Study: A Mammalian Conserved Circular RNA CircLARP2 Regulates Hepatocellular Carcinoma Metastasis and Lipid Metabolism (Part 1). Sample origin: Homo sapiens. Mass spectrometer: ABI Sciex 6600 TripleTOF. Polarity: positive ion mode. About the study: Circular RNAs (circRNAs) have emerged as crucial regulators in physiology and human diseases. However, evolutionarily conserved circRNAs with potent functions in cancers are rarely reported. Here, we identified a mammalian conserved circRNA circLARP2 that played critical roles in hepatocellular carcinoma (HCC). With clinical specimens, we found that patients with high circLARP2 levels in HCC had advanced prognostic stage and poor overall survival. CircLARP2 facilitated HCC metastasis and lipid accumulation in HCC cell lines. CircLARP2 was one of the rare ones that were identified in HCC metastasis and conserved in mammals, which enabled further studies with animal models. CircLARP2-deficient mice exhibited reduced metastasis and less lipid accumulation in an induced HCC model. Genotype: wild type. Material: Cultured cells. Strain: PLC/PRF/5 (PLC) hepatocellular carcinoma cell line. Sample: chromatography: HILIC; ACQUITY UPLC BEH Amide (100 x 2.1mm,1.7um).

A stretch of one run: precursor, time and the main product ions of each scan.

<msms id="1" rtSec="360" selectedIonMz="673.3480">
<mass>164.036 169.100 329.176 345.163 400.194 513.263 548.268 584.301 584.322 673.344</mass>
<intensity>16 16 47 16 16 16 16 31 47 100</intensity>
</msms>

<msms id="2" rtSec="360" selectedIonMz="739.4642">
<mass>164.031 357.231 357.250 567.364 567.394 673.282 673.351 721.438 721.487 739.466</mass>
<intensity>33 22 11 22 11 11 11 11 11 100</intensity>
</msms>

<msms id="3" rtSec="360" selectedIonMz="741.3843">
<mass>164.043 183.151 319.165 628.293 739.443 741.390</mass>
<intensity>8 8 8 8 8 100</intensity>
</msms>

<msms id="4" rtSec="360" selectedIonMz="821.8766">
<mass>821.297 821.374 821.398 821.458 821.640 821.676 821.712 821.885 822.333 822.353</mass>
<intensity>4 19 22 7 4 7 4 100 7 11</intensity>
</msms>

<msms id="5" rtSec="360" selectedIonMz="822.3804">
<mass>180.000 822.385</mass>
<intensity>3 100</intensity>
</msms>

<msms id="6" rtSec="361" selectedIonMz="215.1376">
<mass>58.067 60.078 69.993 70.067 98.057 98.975 100.078 112.073 114.058</mass>
<intensity>100 50 50 100 50 50 50 50 100</intensity>
</msms>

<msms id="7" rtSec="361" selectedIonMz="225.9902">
<mass>128.956 180.102</mass>
<intensity>100 50</intensity>
</msms>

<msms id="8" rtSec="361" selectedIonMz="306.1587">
<mass>60.057 62.982 70.067 120.008 150.059 157.106 158.082 164.029 165.024 306.156</mass>
<intensity>50 25 100 25 25 25 25 50 50 50</intensity>
</msms>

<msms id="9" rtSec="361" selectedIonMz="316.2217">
<mass>100.074 101.064</mass>
<intensity>100 25</intensity>
</msms>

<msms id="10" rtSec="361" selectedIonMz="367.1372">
<mass>128.949 128.959 164.033 180.004 225.997 228.069 323.137 349.079</mass>
<intensity>33 100 33 33 33 33 33 33</intensity>
</msms>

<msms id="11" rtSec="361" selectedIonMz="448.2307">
<mass>72.081 104.056 164.027 174.068 180.006 204.079 211.110 377.199 404.148 448.225</mass>
<intensity>7 7 7 7 7 7 27 20 14 100</intensity>
</msms>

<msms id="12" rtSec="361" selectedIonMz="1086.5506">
<mass>876.434 1083.137 1086.562</mass>
<intensity>3 3 100</intensity>
</msms>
